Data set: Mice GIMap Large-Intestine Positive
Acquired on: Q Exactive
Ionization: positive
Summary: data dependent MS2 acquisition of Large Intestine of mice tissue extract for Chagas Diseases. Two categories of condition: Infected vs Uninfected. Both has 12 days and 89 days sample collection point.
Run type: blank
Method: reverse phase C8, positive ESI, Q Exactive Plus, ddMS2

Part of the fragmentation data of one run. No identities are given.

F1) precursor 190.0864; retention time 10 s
<peaks>
84.044 16
91.054 47
98.060 14
103.054 14
105.033 16
105.070 41
118.065 18
120.081 49
134.061 27
144.045 17
144.080 27
148.076 15
162.055 67
162.077 12
162.091 29
172.039 30
172.076 19
190.085 100
</peaks>

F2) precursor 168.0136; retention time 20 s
<peaks>
80.945 5
84.960 7
90.903 3
94.065 4
98.956 3
105.935 4
105.963 31
112.971 8
116.966 15
122.060 4
126.055 7
126.987 8
130.982 73
140.082 4
144.959 4
144.998 100
149.953 5
168.013 4
</peaks>

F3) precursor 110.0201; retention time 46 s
<peaks>
65.039 2
67.042 4
72.937 4
77.999 28
82.065 22
87.004 100
90.948 3
92.049 3
96.009 6
</peaks>

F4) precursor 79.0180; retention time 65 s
<peaks>
53.039 2
56.965 100
58.505 15
67.510 21
70.013 3
76.515 5
79.017 3
79.022 2
</peaks>

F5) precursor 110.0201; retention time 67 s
<peaks>
65.039 3
67.042 6
68.050 4
72.937 4
77.999 27
80.050 4
82.065 36
87.004 100
90.948 4
92.049 5
96.009 5
</peaks>

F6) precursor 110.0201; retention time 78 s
<peaks>
65.039 3
67.042 5
68.050 2
72.937 4
77.999 27
80.050 3
82.065 25
87.004 100
90.948 3
92.050 3
96.009 6
</peaks>

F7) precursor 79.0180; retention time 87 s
<peaks>
56.965 100
58.505 19
67.510 22
70.013 3
76.515 6
79.018 4
</peaks>

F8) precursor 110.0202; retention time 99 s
<peaks>
65.039 3
67.042 4
72.937 4
77.999 29
82.065 22
87.004 100
90.948 3
92.050 3
96.009 6
</peaks>

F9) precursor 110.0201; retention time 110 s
<peaks>
65.039 3
67.042 4
68.050 2
72.937 4
77.999 26
80.050 2
82.065 23
87.004 100
90.948 4
92.050 4
96.009 6
</peaks>

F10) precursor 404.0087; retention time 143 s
<peaks>
70.958 9
72.937 13
88.969 8
90.948 10
116.963 26
129.000 9
132.958 22
144.995 8
147.010 21
189.021 14
191.037 53
217.052 59
235.063 54
258.080 8
334.988 39
362.983 100
380.993 46
404.010 18
</peaks>

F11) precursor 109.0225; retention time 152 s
<peaks>
67.054 16
70.942 7
77.001 31
81.070 5
86.006 100
88.952 4
95.012 5
98.014 3
109.022 3
</peaks>

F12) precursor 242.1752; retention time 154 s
<peaks>
55.055 28
67.054 43
69.070 36
81.070 75
91.054 31
93.070 30
95.086 83
97.065 29
105.070 33
119.086 40
161.133 100
171.117 34
179.143 48
189.128 59
207.138 41
224.164 41
225.149 70
242.173 55
</peaks>

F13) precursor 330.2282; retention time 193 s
<peaks>
137.009 15
153.003 72
155.019 24
156.998 3
162.040 3
171.014 100
172.993 2
178.035 8
194.030 19
221.102 17
223.118 4
239.113 24
246.134 4
262.129 7
289.201 17
307.212 28
330.228 5
</peaks>

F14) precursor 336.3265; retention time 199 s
<peaks>
55.055 70
57.070 42
67.054 66
69.070 81
79.054 20
81.070 100
83.086 56
93.070 31
95.086 92
97.101 44
107.086 19
109.101 51
121.101 25
123.117 20
151.097 20
301.289 37
319.300 77
336.322 61
</peaks>

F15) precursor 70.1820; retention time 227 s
<peaks>
68.050 100
</peaks>

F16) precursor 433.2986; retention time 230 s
<peaks>
84.045 16
196.975 5
197.012 14
198.991 12
210.991 8
213.007 29
214.986 56
229.002 100
230.981 14
232.997 6
236.023 7
238.002 11
247.013 6
252.018 17
267.091 6
281.106 11
297.100 6
433.299 67
</peaks>

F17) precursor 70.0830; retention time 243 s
<peaks>
68.050 100
</peaks>

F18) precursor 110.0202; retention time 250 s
<peaks>
68.050 4
69.045 13
72.937 8
77.999 34
82.065 3
83.061 4
87.004 100
90.948 4
96.010 7
99.014 6
110.020 20
</peaks>

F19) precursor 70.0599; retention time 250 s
<peaks>
55.042 31
68.050 100
</peaks>

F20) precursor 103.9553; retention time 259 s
<peaks>
58.065 11
60.081 100
62.929 67
</peaks>

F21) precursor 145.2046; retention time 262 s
<peaks>
62.929 50
103.956 37
121.966 100
131.962 4
</peaks>

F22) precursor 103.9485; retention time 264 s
<peaks>
58.065 10
60.081 100
62.929 76
82.923 5
</peaks>

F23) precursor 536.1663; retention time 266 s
<peaks>
73.047 35
91.057 30
114.074 15
149.045 34
167.056 31
190.072 7
221.085 5
225.043 11
239.095 8
266.999 15
281.051 29
283.031 20
299.062 100
322.078 7
344.977 20
359.028 9
415.037 18
503.107 11
</peaks>

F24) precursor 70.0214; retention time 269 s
<peaks>
68.050 100
</peaks>

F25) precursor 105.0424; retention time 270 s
<peaks>
60.081 44
61.084 64
62.929 24
64.018 39
79.054 16
103.054 19
105.045 100
</peaks>

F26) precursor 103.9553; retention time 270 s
<peaks>
58.066 12
60.081 96
62.929 100
</peaks>

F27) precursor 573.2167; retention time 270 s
<peaks>
69.070 19
132.000 6
149.002 17
150.010 43
151.001 8
152.008 23
172.019 5
173.026 18
175.024 10
199.055 9
200.062 65
201.051 4
202.060 37
267.117 10
269.114 5
473.321 100
475.320 63
573.217 82
</peaks>

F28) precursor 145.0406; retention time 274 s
<peaks>
62.929 52
103.956 36
121.966 100
131.962 4
</peaks>

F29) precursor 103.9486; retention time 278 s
<peaks>
58.065 18
60.081 100
62.929 76
78.052 5
</peaks>

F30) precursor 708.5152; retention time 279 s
<peaks>
57.070 46
91.054 3
147.117 5
251.048 12
292.301 5
327.078 100
328.080 4
383.141 48
439.204 75
440.208 5
441.210 4
495.266 72
497.273 4
551.329 21
607.392 51
609.396 4
663.454 42
665.465 3
</peaks>

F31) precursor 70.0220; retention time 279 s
<peaks>
68.050 100
</peaks>

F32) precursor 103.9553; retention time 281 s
<peaks>
53.056 11
60.081 67
62.929 100
77.893 11
</peaks>

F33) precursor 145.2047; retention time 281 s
<peaks>
62.929 44
103.956 36
121.966 100
131.962 4
</peaks>

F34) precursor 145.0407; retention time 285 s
<peaks>
62.929 57
103.956 41
121.966 100
131.962 4
</peaks>

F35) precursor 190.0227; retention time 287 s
<peaks>
62.929 19
64.927 16
103.956 33
105.954 13
107.970 13
121.966 100
123.965 37
125.980 21
144.982 60
146.980 11
148.996 40
149.014 13
149.998 7
167.007 34
167.024 21
177.002 10
177.020 5
190.023 38
</peaks>

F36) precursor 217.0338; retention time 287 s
<peaks>
62.929 3
64.927 3
70.065 38
80.948 5
110.071 4
123.964 3
124.960 8
147.976 7
148.978 4
150.976 4
151.996 5
173.992 3
176.007 5
176.025 3
193.004 4
194.018 100
204.014 6
217.034 77
</peaks>

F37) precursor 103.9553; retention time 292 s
<peaks>
58.065 14
60.081 100
62.929 82
</peaks>

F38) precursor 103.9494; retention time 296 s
<peaks>
58.066 8
60.081 100
62.929 54
</peaks>

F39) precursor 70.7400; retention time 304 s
<peaks>
54.034 100
</peaks>

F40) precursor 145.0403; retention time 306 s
<peaks>
62.929 48
103.956 35
121.966 100
131.962 4
</peaks>

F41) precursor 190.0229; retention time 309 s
<peaks>
62.929 20
64.927 15
103.956 35
105.954 13
107.969 13
121.966 100
123.964 36
125.980 20
144.982 68
146.980 13
148.996 49
149.014 16
149.998 7
167.007 46
167.024 26
177.002 14
177.020 5
190.023 49
</peaks>

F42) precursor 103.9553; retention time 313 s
<peaks>
60.081 95
62.929 100
75.103 12
</peaks>

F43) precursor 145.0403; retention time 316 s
<peaks>
62.929 48
103.956 35
121.966 100
131.962 4
</peaks>

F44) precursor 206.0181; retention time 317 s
<peaks>
64.928 30
97.076 2
105.954 31
116.053 2
123.965 100
124.087 2
141.975 6
146.981 67
148.087 5
163.012 4
164.093 4
164.991 34
165.028 9
183.002 29
183.037 7
192.997 8
193.034 4
206.018 33
</peaks>

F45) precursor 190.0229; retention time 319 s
<peaks>
62.929 19
64.927 12
103.956 33
105.954 12
107.970 11
121.966 100
123.965 33
125.980 20
144.982 62
146.981 13
148.996 54
149.014 18
149.998 6
167.007 54
167.024 31
177.002 16
177.020 6
190.023 57
</peaks>

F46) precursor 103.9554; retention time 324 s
<peaks>
58.066 11
60.081 87
62.929 100
</peaks>

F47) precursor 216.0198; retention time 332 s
<peaks>
62.929 9
70.065 6
109.076 5
111.056 5
123.982 6
146.998 4
148.977 29
160.977 8
162.993 13
171.993 8
174.993 5
175.028 4
186.009 5
193.004 100
193.022 26
193.040 8
203.000 6
216.020 66
</peaks>

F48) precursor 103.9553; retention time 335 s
<peaks>
58.065 14
60.081 83
62.929 100
75.929 8
</peaks>

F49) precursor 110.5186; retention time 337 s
<peaks>
72.937 10
77.999 36
78.999 5
87.004 100
88.004 20
90.948 6
96.009 6
97.010 5
99.013 8
</peaks>

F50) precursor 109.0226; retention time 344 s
<peaks>
67.924 41
70.942 5
77.001 34
86.006 100
88.952 4
89.008 3
95.012 5
98.014 7
109.023 14
</peaks>

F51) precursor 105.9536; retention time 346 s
<peaks>
60.045 17
63.929 35
64.928 100
</peaks>

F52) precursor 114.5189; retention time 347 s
<peaks>
72.937 12
81.996 39
82.994 46
91.001 93
92.000 100
100.006 3
101.005 3
103.011 5
</peaks>

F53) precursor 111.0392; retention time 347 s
<peaks>
72.937 2
77.999 6
78.999 10
87.004 26
88.004 100
90.008 2
90.948 2
97.010 32
99.013 15
100.011 5
</peaks>

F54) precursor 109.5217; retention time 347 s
<peaks>
68.994 2
72.937 8
77.999 33
86.006 3
87.004 100
90.948 4
96.010 7
</peaks>

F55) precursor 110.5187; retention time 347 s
<peaks>
72.937 8
77.999 30
87.004 100
88.004 13
90.948 6
96.009 6
97.010 2
99.014 7
</peaks>

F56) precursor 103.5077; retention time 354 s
<peaks>
58.065 42
60.081 6
60.958 4
62.929 100
</peaks>

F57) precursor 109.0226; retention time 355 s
<peaks>
67.925 3
70.942 7
77.001 34
86.006 100
88.952 4
95.012 7
98.014 3
109.022 4
</peaks>

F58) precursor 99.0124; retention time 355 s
<peaks>
51.025 48
56.050 50
58.029 63
69.034 63
71.049 100
82.028 75
94.008 50
</peaks>

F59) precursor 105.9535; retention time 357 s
<peaks>
60.045 11
64.928 100
</peaks>

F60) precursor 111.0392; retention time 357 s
<peaks>
72.937 5
77.999 11
78.999 10
87.004 43
88.004 100
90.008 8
90.948 2
97.010 26
99.014 20
100.012 5
</peaks>

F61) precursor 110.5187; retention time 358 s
<peaks>
72.937 6
77.999 26
87.004 100
88.004 14
90.948 6
96.009 7
99.014 6
</peaks>

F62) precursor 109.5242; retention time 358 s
<peaks>
68.994 2
72.937 5
77.999 28
86.007 3
87.004 100
90.948 4
96.009 5
</peaks>

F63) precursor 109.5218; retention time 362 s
<peaks>
72.937 5
77.999 32
86.006 3
87.004 100
90.948 3
96.009 6
</peaks>

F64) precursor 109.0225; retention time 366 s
<peaks>
70.942 5
77.001 29
86.006 100
88.952 3
95.012 5
98.014 3
109.022 4
</peaks>

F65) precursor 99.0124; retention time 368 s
<peaks>
56.050 70
71.049 100
71.060 74
72.044 64
81.070 75
82.029 86
87.004 73
</peaks>

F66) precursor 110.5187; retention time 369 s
<peaks>
72.937 8
77.999 29
87.004 100
88.004 11
90.948 5
96.010 6
97.009 2
</peaks>

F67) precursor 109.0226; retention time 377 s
<peaks>
70.942 3
77.001 25
82.065 2
86.006 100
88.952 4
95.012 5
109.023 2
</peaks>

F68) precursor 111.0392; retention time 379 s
<peaks>
55.055 2
72.937 2
77.999 5
78.999 9
83.049 2
87.004 17
88.004 100
97.010 28
99.013 3
</peaks>

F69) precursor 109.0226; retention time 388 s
<peaks>
53.039 2
67.054 4
70.942 5
77.001 31
81.034 3
81.070 2
82.065 2
86.006 100
88.953 3
95.012 5
98.014 3
</peaks>
